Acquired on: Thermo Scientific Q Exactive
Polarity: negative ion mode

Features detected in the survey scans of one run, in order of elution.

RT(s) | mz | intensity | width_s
550 | 202.045 | 1.0e5 | 15
550 | 284.096 | 6.8e4 | 11
550 | 96.009 | 6.0e4 | 110
550 | 166.014 | 5.6e4 | 40
550 | 148.970 | 5.2e4 | 24
550 | 180.066 | 5.0e4 | 47
550 | 261.059 | 4.6e4 | 13
551 | 200.048 | 3.8e5 | 11
551 | 94.925 | 3.5e5 | 15
551 | 204.064 | 3.2e5 | 24
551 | 118.066 | 3.2e5 | 15
551 | 302.106 | 2.4e5 | 17
551 | 121.944 | 2.2e5 | 219
551 | 249.049 | 1.9e5 | 17
551 | 72.009 | 1.9e5 | 7
551 | 445.091 | 1.7e5 | 11
551 | 146.061 | 1.5e5 | 21
551 | 448.102 | 9.7e4 | 13
551 | 99.926 | 9.0e4 | 28
551 | 338.037 | 6.4e4 | 13
551 | 236.063 | 6.3e4 | 18
551 | 238.004 | 5.3e4 | 18
551 | 124.004 | 4.8e4 | 15
551 | 171.066 | 4.8e4 | 27
551 | 123.946 | 4.8e4 | 24
551 | 327.181 | 4.6e4 | 32
551 | 160.935 | 4.5e4 | 14
551 | 411.088 | 4.1e4 | 10
551 | 186.077 | 4.0e4 | 11
553 | 322.061 | 2.2e5 | 22
553 | 340.033 | 1.9e5 | 22
553 | 356.171 | 1.4e5 | 20
553 | 227.201 | 1.1e5 | 150
553 | 342.029 | 1.0e5 | 18
553 | 262.048 | 9.2e4 | 20
553 | 391.125 | 8.8e4 | 13
553 | 378.214 | 6.8e4 | 13
553 | 279.989 | 6.1e4 | 11
553 | 280.050 | 5.9e4 | 24
553 | 433.135 | 5.9e4 | 15
553 | 411.141 | 4.9e4 | 15
553 | 550.148 | 4.8e4 | 6
553 | 316.890 | 4.0e4 | 8
554 | 109.040 | 3.2e5 | 13
554 | 158.061 | 1.2e5 | 22
554 | 202.991 | 9.3e4 | 17
554 | 156.005 | 7.6e4 | 100
554 | 427.118 | 7.3e4 | 14
554 | 538.192 | 6.7e4 | 11
554 | 385.108 | 6.4e4 | 14
554 | 367.106 | 5.9e4 | 14
554 | 403.074 | 5.3e4 | 14
554 | 168.030 | 4.8e4 | 22
554 | 127.040 | 4.6e4 | 28
554 | 309.170 | 4.5e4 | 11
556 | 146.988 | 9.6e4 | 15
556 | 88.998 | 9.2e4 | 18
556 | 209.949 | 9.0e4 | 10
556 | 137.024 | 8.4e4 | 152
556 | 192.030 | 7.6e4 | 14
556 | 262.022 | 7.3e4 | 18
556 | 256.006 | 5.2e4 | 28
556 | 165.055 | 5.1e4 | 11
556 | 188.905 | 5.0e4 | 15
556 | 153.868 | 4.9e4 | 14
556 | 304.033 | 4.5e4 | 14
556 | 273.972 | 4.2e4 | 10
556 | 171.020 | 4.2e4 | 24
557 | 124.984 | 2.9e5 | 8
557 | 216.051 | 1.8e5 | 10
557 | 148.040 | 1.7e5 | 132
557 | 158.939 | 1.1e5 | 31
557 | 306.083 | 9.6e4 | 27
557 | 409.091 | 9.0e4 | 17
557 | 216.087 | 6.1e4 | 10
557 | 281.986 | 4.6e4 | 7
557 | 134.024 | 4.5e4 | 21
557 | 147.066 | 4.2e4 | 11
558 | 218.006 | 1.1e5 | 34
558 | 88.040 | 8.7e4 | 7
558 | 103.956 | 7.2e4 | 22
558 | 210.040 | 6.9e4 | 10
558 | 238.040 | 5.3e4 | 20
560 | 189.070 | 4.5e5 | 10
560 | 165.143 | 1.4e5 | 15
560 | 162.056 | 7.5e4 | 31
560 | 332.011 | 4.0e4 | 8
561 | 267.094 | 3.1e5 | 10
561 | 190.051 | 1.1e5 | 13
561 | 286.067 | 9.1e4 | 21
561 | 204.099 | 9.0e4 | 10
561 | 140.964 | 6.5e4 | 15
561 | 240.075 | 5.8e4 | 11
561 | 147.102 | 5.7e4 | 11
561 | 89.051 | 5.5e4 | 11
561 | 328.078 | 5.2e4 | 21
563 | 201.124 | 1.6e5 | 10
563 | 207.077 | 9.8e4 | 17
563 | 385.073 | 7.1e4 | 11
563 | 123.858 | 4.4e4 | 84
563 | 99.020 | 4.0e4 | 31
564 | 318.028 | 2.8e5 | 10
564 | 321.080 | 1.9e5 | 22
564 | 144.045 | 1.5e5 | 35
564 | 141.070 | 7.6e4 | 10
564 | 344.025 | 5.6e4 | 17
564 | 400.054 | 4.9e4 | 10
564 | 250.145 | 4.8e4 | 27
564 | 382.109 | 4.1e4 | 8
565 | 300.106 | 3.5e5 | 10
565 | 445.199 | 3.3e5 | 9
565 | 459.195 | 1.9e5 | 7
565 | 364.124 | 1.2e5 | 16
565 | 444.203 | 1.1e5 | 7
565 | 346.015 | 1.1e5 | 16
565 | 233.154 | 8.9e4 | 115
565 | 405.164 | 8.9e4 | 10
565 | 336.018 | 8.4e4 | 13
565 | 388.184 | 7.6e4 | 16
565 | 71.013 | 7.5e4 | 112
565 | 437.504 | 6.9e4 | 6
565 | 223.020 | 6.1e4 | 14
565 | 243.103 | 5.6e4 | 11
565 | 392.068 | 4.1e4 | 14
567 | 218.204 | 3.9e5 | 6
567 | 334.020 | 1.3e5 | 11
567 | 218.006 | 1.2e5 | 9
567 | 240.085 | 1.2e5 | 21
567 | 298.044 | 7.5e4 | 21
567 | 517.154 | 6.7e4 | 7
567 | 282.096 | 6.6e4 | 22
567 | 361.039 | 6.2e4 | 14
567 | 436.922 | 6.0e4 | 7
567 | 322.088 | 5.7e4 | 10
567 | 236.971 | 4.1e4 | 10
567 | 128.045 | 4.1e4 | 16
567 | 110.024 | 4.0e4 | 14
568 | 115.040 | 4.3e5 | 6
568 | 129.056 | 2.9e5 | 8
568 | 221.104 | 7.6e4 | 24
568 | 99.045 | 5.1e4 | 10
568 | 307.112 | 4.5e4 | 20
570 | 181.073 | 4.1e5 | 11
570 | 130.039 | 4.0e5 | 7
570 | 235.061 | 5.5e4 | 27
570 | 220.996 | 5.0e4 | 18
571 | 109.040 | 3.1e5 | 25
571 | 143.021 | 6.2e4 | 18
571 | 163.040 | 5.1e4 | 21
572 | 260.083 | 1.5e5 | 35
572 | 123.989 | 6.5e4 | 11
572 | 105.979 | 5.4e4 | 6
574 | 242.078 | 2.1e5 | 11
574 | 233.064 | 1.5e5 | 43
574 | 411.107 | 6.2e4 | 7
574 | 167.057 | 5.6e4 | 10
575 | 130.070 | 3.1e5 | 6
575 | 130.065 | 2.6e5 | 6
575 | 236.105 | 1.5e5 | 24
575 | 295.166 | 1.5e5 | 8
575 | 242.151 | 1.1e5 | 8
575 | 130.106 | 1.0e5 | 17
575 | 130.181 | 8.4e4 | 7
575 | 222.021 | 8.0e4 | 6
575 | 228.072 | 7.2e4 | 12
575 | 267.090 | 7.1e4 | 29
575 | 352.213 | 5.6e4 | 13
575 | 71.013 | 5.1e4 | 6
577 | 317.148 | 3.1e5 | 11
577 | 194.046 | 2.6e5 | 17
577 | 136.862 | 1.1e5 | 22
577 | 85.029 | 9.2e4 | 147
577 | 189.953 | 6.2e4 | 11
577 | 112.077 | 6.1e4 | 12
577 | 126.056 | 6.0e4 | 29
578 | 219.101 | 3.3e5 | 13
578 | 377.122 | 2.2e5 | 11
578 | 409.148 | 2.0e5 | 12
578 | 244.099 | 1.8e5 | 11
578 | 129.092 | 1.2e5 | 8
578 | 183.060 | 8.8e4 | 7
579 | 136.863 | 3.7e5 | 20
579 | 283.264 | 3.4e5 | 59
579 | 170.080 | 3.4e5 | 20
579 | 306.049 | 3.1e5 | 18
579 | 359.150 | 2.8e5 | 17
579 | 343.172 | 1.8e5 | 15
579 | 224.803 | 1.8e5 | 18
579 | 308.045 | 1.7e5 | 10
579 | 430.223 | 1.6e5 | 10
579 | 228.064 | 1.6e5 | 18
579 | 175.001 | 1.2e5 | 20
579 | 448.196 | 1.1e5 | 8
579 | 215.065 | 1.0e5 | 17
579 | 166.064 | 9.9e4 | 12
579 | 228.038 | 8.5e4 | 8
579 | 122.024 | 8.5e4 | 20
579 | 136.040 | 7.6e4 | 62
579 | 382.117 | 7.4e4 | 10
579 | 335.105 | 7.2e4 | 10
579 | 157.077 | 6.7e4 | 21
579 | 269.125 | 6.5e4 | 6
581 | 113.061 | 2.5e5 | 17
581 | 173.004 | 2.3e5 | 21
581 | 221.800 | 1.8e5 | 18
581 | 169.833 | 1.7e5 | 15
581 | 371.180 | 1.5e5 | 7
581 | 299.137 | 1.5e5 | 12
581 | 223.798 | 1.4e5 | 20
581 | 221.154 | 1.1e5 | 24
581 | 265.075 | 1.1e5 | 166
581 | 365.167 | 1.0e5 | 12
581 | 121.014 | 9.8e4 | 60
581 | 379.118 | 9.7e4 | 12
581 | 436.240 | 8.8e4 | 7
581 | 264.032 | 7.4e4 | 21
581 | 190.120 | 6.0e4 | 14
581 | 196.073 | 5.9e4 | 15
581 | 124.905 | 5.7e4 | 20
582 | 212.835 | 1.8e5 | 17
582 | 214.833 | 1.8e5 | 15
582 | 216.830 | 7.0e4 | 8
582 | 136.991 | 7.0e4 | 58
582 | 181.014 | 5.0e4 | 14
584 | 76.970 | 2.4e5 | 21
584 | 167.836 | 2.2e5 | 15
584 | 214.070 | 1.3e5 | 20
584 | 317.139 | 1.3e5 | 15
584 | 252.083 | 1.3e5 | 11
584 | 87.020 | 1.2e5 | 36
584 | 157.087 | 1.1e5 | 62
584 | 323.156 | 1.1e5 | 10
584 | 226.013 | 1.1e5 | 14
584 | 171.831 | 1.0e5 | 7
584 | 95.980 | 9.5e4 | 39
584 | 225.795 | 8.6e4 | 11
584 | 227.075 | 7.1e4 | 11
584 | 130.246 | 6.9e4 | 15
584 | 74.962 | 5.8e4 | 27
584 | 158.126 | 5.3e4 | 14
584 | 360.153 | 5.3e4 | 12
584 | 180.066 | 5.2e4 | 8
584 | 185.118 | 5.0e4 | 15
585 | 147.946 | 2.2e5 | 52
585 | 130.072 | 1.9e5 | 8
585 | 130.059 | 1.8e5 | 15
585 | 223.799 | 1.7e5 | 13
585 | 147.031 | 1.2e5 | 42
585 | 191.034 | 1.1e5 | 38
585 | 289.080 | 8.7e4 | 11
585 | 120.020 | 8.1e4 | 10
585 | 96.977 | 7.3e4 | 27
585 | 209.949 | 6.5e4 | 20
585 | 157.871 | 5.1e4 | 15
585 | 309.170 | 4.3e4 | 11
585 | 159.102 | 4.1e4 | 25
586 | 221.093 | 3.5e5 | 11
586 | 130.109 | 1.3e5 | 8
586 | 170.082 | 4.9e4 | 46
586 | 399.142 | 4.0e4 | 18
588 | 130.121 | 4.7e4 | 12
588 | 163.040 | 4.5e4 | 27
588 | 138.987 | 4.4e4 | 23
588 | 180.926 | 4.3e4 | 14
588 | 211.134 | 4.0e4 | 17
589 | 130.182 | 5.5e4 | 14
589 | 198.892 | 4.0e4 | 21
592 | 139.015 | 1.1e5 | 20
592 | 189.953 | 6.7e4 | 32
592 | 243.062 | 6.6e4 | 10
592 | 164.139 | 4.5e4 | 11
592 | 153.922 | 4.3e4 | 24
593 | 183.004 | 4.6e4 | 29
593 | 194.955 | 4.3e4 | 20
593 | 183.069 | 4.1e4 | 31
595 | 158.939 | 1.0e5 | 20
595 | 141.071 | 7.9e4 | 16
595 | 190.121 | 5.1e4 | 16
596 | 143.021 | 7.1e4 | 27
596 | 254.036 | 4.4e4 | 20
598 | 140.963 | 1.0e5 | 49
598 | 123.989 | 7.5e4 | 25
598 | 122.025 | 7.0e4 | 13
598 | 193.910 | 5.2e4 | 17
599 | 154.947 | 2.1e5 | 56
599 | 196.994 | 1.6e5 | 28
599 | 218.093 | 9.2e4 | 25
599 | 139.087 | 7.6e4 | 13
599 | 152.996 | 5.8e4 | 14
599 | 192.030 | 5.2e4 | 45
600 | 129.056 | 3.2e5 | 35
600 | 132.982 | 1.0e5 | 18
600 | 124.984 | 1.0e5 | 17
600 | 174.056 | 8.7e4 | 22
600 | 127.001 | 8.1e4 | 24
600 | 176.981 | 7.4e4 | 52
600 | 221.104 | 6.3e4 | 21
600 | 123.020 | 4.7e4 | 46
600 | 176.983 | 4.2e4 | 18
602 | 172.958 | 4.0e5 | 53
602 | 235.072 | 1.8e5 | 22
602 | 219.077 | 1.4e5 | 25
602 | 196.025 | 1.4e5 | 41
602 | 192.958 | 1.2e5 | 30
602 | 130.051 | 1.2e5 | 10
602 | 299.006 | 8.9e4 | 16
602 | 161.035 | 8.1e4 | 53
602 | 256.995 | 7.7e4 | 13
602 | 223.020 | 7.7e4 | 21
602 | 189.042 | 6.8e4 | 20
602 | 213.015 | 5.0e4 | 24
602 | 162.019 | 4.8e4 | 23
602 | 236.992 | 4.6e4 | 18
603 | 109.041 | 3.3e5 | 46
603 | 135.971 | 3.1e5 | 25
603 | 105.979 | 6.7e4 | 51
603 | 173.957 | 4.2e4 | 17
603 | 168.030 | 4.0e4 | 18
605 | 105.989 | 4.2e5 | 53
605 | 224.165 | 3.9e5 | 35
605 | 123.048 | 1.6e5 | 39
605 | 120.016 | 1.1e5 | 62
605 | 200.023 | 9.0e4 | 21
605 | 165.022 | 6.4e4 | 11
605 | 167.071 | 4.8e4 | 20
605 | 216.901 | 4.1e4 | 21
606 | 130.103 | 3.0e5 | 22
606 | 130.069 | 1.9e5 | 14
606 | 74.024 | 1.8e5 | 25
606 | 328.069 | 8.5e4 | 23
606 | 214.083 | 8.3e4 | 18
606 | 166.051 | 7.3e4 | 28
606 | 124.052 | 7.0e4 | 10
606 | 108.937 | 5.6e4 | 52
606 | 314.946 | 4.6e4 | 14
606 | 198.954 | 4.5e4 | 44
608 | 168.066 | 3.9e5 | 28
608 | 130.070 | 3.6e5 | 6
608 | 130.065 | 1.9e5 | 11
608 | 215.065 | 1.9e5 | 18
608 | 114.019 | 8.8e4 | 31
608 | 288.085 | 8.2e4 | 21
608 | 232.979 | 7.2e4 | 25
608 | 248.054 | 6.1e4 | 21
609 | 92.928 | 3.6e5 | 7
609 | 317.139 | 2.4e5 | 12
609 | 286.088 | 2.3e5 | 17
609 | 338.164 | 1.4e5 | 17
609 | 214.069 | 1.1e5 | 19
609 | 294.093 | 1.1e5 | 18
609 | 365.167 | 1.0e5 | 15
609 | 152.035 | 7.9e4 | 31
609 | 254.143 | 7.1e4 | 11
609 | 130.280 | 6.8e4 | 12
609 | 156.965 | 6.1e4 | 61
609 | 145.050 | 6.0e4 | 64
609 | 157.872 | 6.0e4 | 24
609 | 221.030 | 5.8e4 | 23
609 | 382.117 | 5.3e4 | 11
610 | 272.099 | 4.0e5 | 22
610 | 188.046 | 3.7e5 | 15
610 | 343.172 | 3.2e5 | 12
610 | 246.066 | 3.1e5 | 21
610 | 92.034 | 3.1e5 | 39
610 | 306.049 | 2.4e5 | 17
610 | 219.020 | 2.1e5 | 14
610 | 430.223 | 2.1e5 | 12
610 | 233.056 | 2.1e5 | 17
610 | 150.056 | 1.7e5 | 28
610 | 155.874 | 1.6e5 | 59
610 | 227.075 | 1.5e5 | 12
610 | 299.138 | 1.4e5 | 14
610 | 323.156 | 1.3e5 | 10
610 | 227.057 | 1.2e5 | 7
610 | 158.082 | 1.0e5 | 67
610 | 399.142 | 9.8e4 | 14
610 | 254.075 | 9.3e4 | 10
610 | 355.093 | 8.5e4 | 14
610 | 512.226 | 7.3e4 | 7
610 | 215.015 | 6.9e4 | 28
610 | 436.240 | 6.5e4 | 7
610 | 227.986 | 6.5e4 | 15
610 | 270.082 | 6.0e4 | 11
610 | 304.052 | 5.8e4 | 12
612 | 170.080 | 2.9e5 | 18
612 | 336.148 | 2.6e5 | 17
612 | 414.246 | 1.8e5 | 10
612 | 171.832 | 1.1e5 | 7
612 | 157.872 | 9.9e4 | 4
612 | 151.040 | 9.5e4 | 187
612 | 264.032 | 9.1e4 | 11
612 | 240.996 | 8.2e4 | 21
612 | 144.066 | 8.2e4 | 25
612 | 122.024 | 8.1e4 | 14
612 | 235.181 | 7.5e4 | 17
612 | 470.215 | 6.1e4 | 8
612 | 205.075 | 5.8e4 | 7
612 | 134.024 | 5.5e4 | 24
612 | 159.066 | 5.2e4 | 31
612 | 227.005 | 5.0e4 | 15
